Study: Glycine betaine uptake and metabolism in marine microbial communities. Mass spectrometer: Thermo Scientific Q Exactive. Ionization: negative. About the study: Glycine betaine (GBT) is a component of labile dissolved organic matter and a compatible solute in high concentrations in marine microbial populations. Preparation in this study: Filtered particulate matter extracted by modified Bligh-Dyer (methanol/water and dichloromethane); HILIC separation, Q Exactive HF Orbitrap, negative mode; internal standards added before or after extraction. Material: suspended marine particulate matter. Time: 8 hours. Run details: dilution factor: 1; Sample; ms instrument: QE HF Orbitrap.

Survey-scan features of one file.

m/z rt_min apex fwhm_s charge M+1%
61.004 5.91 2.9e5 7 - -
130.040 5.93 7.0e5 4 - -
118.040 5.93 6.9e5 7 - -
157.051 5.93 6.8e5 4 - -
60.870 5.93 6.8e5 16 - -
105.045 5.93 6.3e5 9 - -
136.051 5.93 5.8e5 8 - -
159.067 5.93 5.6e5 4 - -
186.078 5.93 5.2e5 7 - -
146.071 5.93 4.3e5 6 - -
90.009 5.93 4.3e5 5 - -
144.056 5.93 4.2e5 5 - -
147.067 5.93 4.1e5 8 - -
162.066 5.93 3.4e5 7 - -
175.062 5.93 3.2e5 9 - -
172.062 5.93 3.1e5 6 - -
93.008 5.93 2.4e5 9 - -
213.089 5.93 2.3e5 5 - -
116.024 5.93 2.0e5 8 - -
216.089 5.93 1.6e5 8 - -
190.073 5.93 1.6e5 6 - -
225.089 5.93 1.3e5 6 - -
146.035 5.93 1.3e5 6 - -
74.024 5.94 1.1e5 10 - -
163.062 5.96 6.2e5 10 - -
92.024 5.96 6.1e5 9 - -
81.045 5.96 4.5e5 6 - -
124.051 5.96 3.6e5 10 - -
111.019 5.96 2.4e5 24 - -
134.071 5.96 2.2e5 7 - -
202.073 5.96 2.1e5 7 - -
108.019 5.96 1.8e5 11 - -
187.062 5.96 1.6e5 9 - -
161.083 5.96 1.5e5 8 - -
97.040 5.96 1.5e5 10 - -
68.013 5.98 3.7e5 15 - -
138.066 5.98 2.8e5 26 - -
82.029 5.99 5.4e5 6 - -
99.019 5.99 3.1e5 8 - -
65.997 5.99 2.6e5 17 - -
239.140 5.99 1.6e5 44 - -
121.040 5.99 1.3e5 13 - -
281.249 5.99 1.3e5 15 - -
61.027 6.01 2.6e5 12 - -
135.066 6.01 2.3e5 26 - -
108.056 6.01 1.5e5 11 - -
96.008 6.01 1.1e5 14 - -
118.926 6.04 1.8e5 21 - -
141.000 6.05 1.1e5 12 - -
325.185 6.05 1.0e5 6 - -
214.081 6.08 1.7e5 12 - -
165.019 6.10 2.7e5 148 - -
188.939 6.10 1.8e5 129 - -
80.916 6.11 1.2e5 13 - -
191.093 6.14 1.2e5 6 - -
133.051 6.16 6.5e5 5 - -
105.045 6.16 6.4e5 6 - -
171.067 6.16 6.3e5 7 - -
134.035 6.16 6.1e5 6 - -
130.040 6.16 5.8e5 6 - -
136.051 6.16 5.7e5 7 - -
186.078 6.16 5.6e5 7 - -
123.055 6.16 5.5e5 6 - -
150.066 6.16 5.4e5 4 - -
148.051 6.16 5.2e5 11 - -
147.067 6.16 4.7e5 12 - -
159.067 6.16 4.4e5 21 - -
111.055 6.16 4.0e5 13 - -
110.035 6.16 3.8e5 8 - -
95.024 6.16 3.4e5 17 - -
125.035 6.16 1.8e5 6 - -
92.049 6.16 1.4e5 36 - -
137.940 6.16 1.4e5 41 - -
227.957 6.21 2.0e5 13 - -
121.051 6.24 4.2e5 7 - -
90.970 6.25 1.7e5 16 - -
61.027 6.27 3.3e5 12 - -
325.185 6.27 1.2e5 7 - -
118.040 6.28 3.1e5 8 - -
61.009 6.30 2.0e5 8 - -
74.993 6.30 1.8e5 49 - -
123.901 6.30 1.2e5 6 - -
60.957 6.33 2.4e5 24 - -
87.008 6.33 1.1e5 7 - -
311.169 6.34 1.6e5 15 - -
61.005 6.38 2.4e5 4 - -
60.967 6.39 5.4e5 12 - -
193.050 6.41 2.2e5 64 - -
228.932 6.44 2.3e5 26 - -
154.087 6.44 1.4e5 30 - -
115.075 6.47 3.7e5 160 - -
115.039 6.47 1.1e5 9 - -
325.184 6.49 1.3e5 4 - -
228.070 6.49 1.3e5 7 - -
100.039 6.49 1.1e5 9 - -
294.904 6.52 1.1e5 12 - -
60.870 6.56 7.0e5 8 - -
164.071 6.56 2.1e5 25 - -
61.027 6.58 3.3e5 23 - -
237.124 6.60 5.2e5 101 - -
293.176 6.60 3.4e5 97 - -
162.959 6.60 2.0e5 23 - -
311.169 6.61 1.7e5 11 - -
96.008 6.61 1.1e5 15 - -
61.004 6.63 2.4e5 9 - -
138.019 6.64 1.7e5 16 - -
102.055 6.64 1.5e5 15 - -
92.049 6.64 1.3e5 17 - -
60.947 6.66 4.3e5 95 - -
60.956 6.66 3.4e5 41 - -
61.037 6.66 1.8e5 7 - -
227.954 6.67 2.1e5 16 - -
95.979 6.71 9.6e4 12 - -
239.140 6.72 1.8e5 44 - -
61.017 6.74 5.8e5 7 - -
126.997 6.74 3.3e5 8 - -
76.969 6.75 2.6e5 143 - -
154.087 6.75 1.4e5 8 - -
115.039 6.77 8.9e4 8 - -
129.091 6.82 1.5e5 88 - -
60.957 6.83 2.6e5 12 - -
147.067 6.86 6.6e5 8 - -
123.055 6.86 6.4e5 4 - -
68.013 6.86 6.3e5 10 - -
163.062 6.86 6.2e5 10 - -
157.051 6.86 6.2e5 6 - -
105.045 6.86 6.1e5 4 - -
186.078 6.86 6.1e5 5 - -
136.051 6.86 6.1e5 5 - -
82.029 6.86 6.1e5 6 - -
121.051 6.86 6.0e5 4 - -
148.051 6.86 5.8e5 10 - -
134.035 6.86 5.5e5 7 - -
150.066 6.86 5.3e5 4 - -
138.066 6.86 4.9e5 5 - -
99.019 6.86 4.9e5 5 - -
111.055 6.86 4.6e5 9 - -
110.035 6.86 4.5e5 9 - -
81.045 6.86 4.3e5 8 - -
118.040 6.86 4.0e5 4 - -
124.051 6.86 3.9e5 4 - -
95.024 6.86 3.8e5 7 - -
162.066 6.86 3.4e5 13 - -
108.019 6.86 3.4e5 8 - -
65.997 6.86 3.1e5 9 - -
97.040 6.86 3.0e5 6 - -
134.071 6.86 2.9e5 13 - -
149.046 6.86 2.7e5 10 - -
144.056 6.86 2.4e5 5 - -
191.093 6.86 2.4e5 11 - -
137.035 6.86 1.8e5 9 - -
74.023 6.86 1.8e5 9 - -
111.019 6.86 1.5e5 14 - -
143.915 6.88 1.1e5 8 - -
126.997 6.91 6.1e5 16 - -
215.074 6.91 2.9e5 25 - -
114.019 6.91 2.2e5 24 - -
227.956 6.91 1.8e5 24 - -
115.039 6.92 1.4e5 7 - -
146.972 6.94 1.5e5 26 - -
199.037 6.96 1.4e5 11 - -
123.901 6.97 1.6e5 6 - -
120.056 6.99 6.8e5 8 - -
130.040 6.99 6.2e5 8 - -
159.067 6.99 5.7e5 11 - -
171.067 6.99 4.3e5 7 - -
105.045 6.99 4.2e5 7 - -
146.071 6.99 2.4e5 9 - -
144.056 6.99 2.1e5 5 - -
252.938 6.99 1.3e5 14 - -
188.939 7.00 1.2e5 21 - -
141.000 7.02 8.4e4 7 - -
61.004 7.03 2.8e5 27 - -
84.008 7.03 2.4e5 59 - -
79.956 7.03 1.4e5 23 - -
209.969 7.05 1.7e5 14 - -
272.972 7.05 1.1e5 8 - -
239.140 7.07 1.2e5 29 - -
134.894 7.08 1.6e5 30 - -
82.029 7.10 3.7e5 8 - -
81.045 7.10 3.3e5 18 - -
61.017 7.11 4.0e5 20 - -
61.004 7.11 2.5e5 20 - -
122.035 7.11 2.3e5 7 - -
121.051 7.15 6.8e5 5 - -
131.035 7.15 6.2e5 4 - -
92.024 7.15 6.0e5 7 - -
136.051 7.15 5.9e5 6 - -
157.051 7.15 5.1e5 8 - -
171.067 7.15 5.0e5 7 - -
133.051 7.15 4.9e5 7 - -
118.040 7.15 4.6e5 6 - -
159.067 7.15 4.5e5 7 - -
186.078 7.15 4.4e5 5 - -
147.067 7.15 4.1e5 8 - -
150.066 7.15 4.0e5 6 - -
110.035 7.15 3.5e5 12 - -
95.024 7.15 2.9e5 9 - -
198.078 7.15 2.6e5 7 - -
175.062 7.15 2.5e5 7 - -
146.071 7.15 2.5e5 14 - -
177.077 7.15 2.1e5 7 - -
96.056 7.15 1.9e5 8 - -
227.201 7.15 1.1e5 8 - -
162.959 7.16 1.0e5 13 - -
186.965 7.18 1.2e5 22 - -
118.926 7.18 8.5e4 11 - -
173.082 7.19 2.2e5 19 - -
141.000 7.19 1.1e5 7 - -
126.986 7.21 2.8e5 37 - -
164.035 7.22 1.8e5 19 - -
72.992 7.24 1.2e5 11 - -
61.003 7.25 3.7e5 4 - -
96.959 7.27 1.2e5 24 - -
208.061 7.27 1.1e5 9 - -
61.036 7.30 3.3e5 71 - -
115.039 7.30 1.7e5 10 - -
227.949 7.30 1.5e5 8 - -
92.049 7.30 9.7e4 8 - -
131.035 7.32 4.3e5 7 - -
129.091 7.32 1.3e5 6 - -
101.023 7.33 1.1e5 9 - -
136.051 7.36 4.6e5 9 - -
99.019 7.36 3.1e5 12 - -
65.997 7.36 2.9e5 8 - -
124.051 7.36 2.4e5 15 - -
97.040 7.36 1.9e5 31 - -
125.035 7.36 1.4e5 10 - -
228.070 7.36 1.0e5 10 - -
86.024 7.38 3.5e5 8 - -
145.051 7.39 6.6e5 7 - -
92.024 7.39 5.2e5 9 - -
163.062 7.39 3.5e5 7 - -
107.024 7.39 3.2e5 8 - -
110.035 7.39 3.2e5 7 - -
147.067 7.39 2.9e5 7 - -
159.067 7.39 2.7e5 11 - -
138.066 7.39 2.6e5 6 - -
96.056 7.39 2.3e5 7 - -
198.078 7.39 1.4e5 10 - -
108.056 7.39 1.4e5 6 - -
134.035 7.41 3.5e5 9 - -
150.066 7.41 3.4e5 7 - -
144.056 7.41 2.0e5 16 - -
60.967 7.43 6.8e5 6 - -
61.017 7.46 6.5e5 15 - -
112.998 7.47 1.0e5 17 - -
117.018 7.49 8.5e4 8 - -
265.737 7.50 1.7e5 14 - -
263.739 7.50 1.4e5 19 - -
92.024 7.53 5.6e5 4 - -
123.055 7.53 4.9e5 5 - -
148.051 7.53 4.8e5 5 - -
82.029 7.53 3.8e5 11 - -
61.027 7.53 3.3e5 43 - -
61.004 7.53 2.6e5 7 - -
175.062 7.53 1.8e5 6 - -
286.731 7.53 1.3e5 10 - -
158.844 7.55 2.3e5 21 - -
304.680 7.55 1.3e5 7 - -
300.684 7.55 1.0e5 9 - -
266.735 7.56 5.4e5 15 - -
63.999 7.56 1.7e5 10 - -
233.913 7.56 1.5e5 12 - -
260.741 7.58 4.3e5 14 - -
224.763 7.58 2.7e5 30 - -
227.948 7.58 2.2e5 23 - -
129.038 7.58 1.5e5 19 - -
181.842 7.60 6.7e5 36 - -
160.842 7.60 4.0e5 24 - -
222.765 7.60 3.5e5 46 - -
235.911 7.60 2.6e5 18 - -
162.840 7.60 2.1e5 22 - -
115.039 7.60 1.3e5 17 - -
218.896 7.61 1.5e5 12 - -
114.935 7.64 4.8e5 16 - -
167.851 7.64 3.4e5 45 - -
176.849 7.64 3.3e5 33 - -
182.840 7.64 2.6e5 30 - -
307.678 7.64 2.3e5 30 - -
99.019 7.64 1.5e5 29 - -
362.651 7.66 1.9e5 27 - -
121.051 7.69 6.2e5 5 - -
131.035 7.69 4.3e5 5 - -
118.040 7.69 4.0e5 9 - -
171.067 7.69 3.6e5 6 - -
122.035 7.69 3.5e5 6 - -
364.649 7.69 2.7e5 20 - -
298.687 7.69 1.9e5 15 - -
92.024 7.70 6.7e5 5 - -
105.045 7.70 4.3e5 5 - -
120.056 7.70 4.2e5 7 - -
157.051 7.70 4.0e5 4 - -
111.055 7.70 3.9e5 5 - -
148.051 7.70 3.6e5 6 - -
186.078 7.70 3.4e5 5 - -
124.051 7.70 2.9e5 5 - -
110.035 7.70 2.8e5 10 - -
367.648 7.70 2.5e5 5 - -
60.979 7.70 2.4e5 6 - -
130.086 7.70 1.8e5 19 - -
146.071 7.70 1.7e5 6 - -
129.091 7.70 1.2e5 19 - -
60.870 7.72 6.7e5 7 - -
365.650 7.72 1.5e5 22 - -
283.130 7.73 7.0e5 18 1 24
221.895 7.75 2.9e5 19 - -
392.820 7.75 2.6e5 26 - -
370.647 7.75 2.2e5 18 - -
284.733 7.75 1.5e5 9 - -
299.685 7.76 4.1e5 44 - -
61.017 7.76 3.4e5 17 - -
96.911 7.76 2.0e5 29 - -
61.010 7.76 1.4e5 11 - -
92.049 7.76 1.3e5 18 - -
61.005 7.78 2.1e5 10 - -
80.011 7.78 1.5e5 59 - -
368.648 7.81 2.6e5 22 - -
139.016 7.81 2.0e5 15 - -
304.680 7.81 1.1e5 13 - -
366.648 7.82 2.4e5 28 - -
61.027 7.84 3.8e5 20 - -
60.870 7.86 6.8e5 6 - -
169.849 7.87 4.0e5 59 - -
65.013 7.87 2.0e5 7 - -
61.036 7.89 3.9e5 8 - -
141.000 7.90 1.3e5 21 - -
340.848 7.92 1.8e5 11 - -
61.005 7.93 2.8e5 26 - -
178.071 7.93 1.4e5 15 - -
171.847 7.93 1.4e5 15 - -
171.067 7.95 2.0e5 7 - -
227.946 7.95 2.0e5 25 - -
116.071 7.95 1.5e5 15 - -
122.084 7.96 3.2e5 16 - -
214.081 7.96 2.0e5 39 - -
131.035 7.98 1.9e5 9 - -
306.678 7.98 8.5e4 7 - -
114.935 7.99 3.6e5 10 - -
61.003 7.99 2.8e5 18 - -
184.085 8.01 4.9e5 16 - -
267.074 8.02 1.6e5 15 - -
102.055 8.05 1.2e5 10 - -
95.979 8.07 1.1e5 6 - -
145.051 8.08 6.9e5 5 - -
120.056 8.08 4.4e5 6 - -
157.051 8.08 4.1e5 9 - -
148.051 8.08 4.0e5 5 - -
114.935 8.08 3.8e5 5 - -
159.067 8.08 3.2e5 6 - -
163.062 8.08 2.7e5 26 - -
124.051 8.08 1.9e5 9 - -
173.082 8.08 1.6e5 13 - -
95.024 8.08 1.6e5 25 - -
177.078 8.08 1.5e5 8 - -
138.066 8.08 1.3e5 11 - -
110.035 8.11 1.9e5 10 - -
114.019 8.11 1.5e5 6 - -
63.999 8.13 1.6e5 14 - -
130.086 8.13 1.3e5 11 - -
243.765 8.13 1.3e5 7 - -
60.870 8.14 6.4e5 6 - -
114.935 8.14 3.1e5 4 - -
131.083 8.14 1.8e5 15 - -
304.680 8.14 1.2e5 10 - -
60.974 8.16 1.7e5 5 - -
92.049 8.16 1.5e5 12 - -
94.913 8.19 2.4e5 54 - -
61.998 8.19 2.2e5 24 - -
103.998 8.21 1.4e5 9 - -
151.062 8.24 1.5e5 23 - -
61.009 8.27 1.9e5 26 - -
157.012 8.27 1.2e5 6 - -
175.062 8.27 1.1e5 8 - -
60.979 8.28 3.2e5 12 - -
165.019 8.28 2.4e5 48 - -
140.965 8.28 1.5e5 8 - -
89.023 8.30 1.8e5 7 - -
199.170 8.30 1.5e5 33 - -
165.894 8.30 1.2e5 17 - -
68.013 8.31 3.1e5 26 - -
111.055 8.31 2.4e5 7 - -
114.019 8.31 1.8e5 17 - -
138.019 8.31 1.4e5 86 - -
88.003 8.31 1.3e5 10 - -
129.091 8.33 1.3e5 26 - -
304.680 8.33 1.1e5 5 - -
61.027 8.35 3.5e5 10 - -
61.005 8.35 2.3e5 7 - -
210.059 8.35 2.2e5 66 - -
61.036 8.36 3.0e5 42 - -
180.957 8.36 1.2e5 8 - -
137.035 8.36 1.1e5 30 - -
74.993 8.38 5.0e5 65 - -
227.949 8.38 2.1e5 55 - -
117.928 8.39 1.8e5 33 - -
61.009 8.39 1.5e5 8 - -
257.734 8.41 3.4e5 8 - -
123.901 8.41 3.3e5 20 - -
259.731 8.41 2.8e5 8 - -
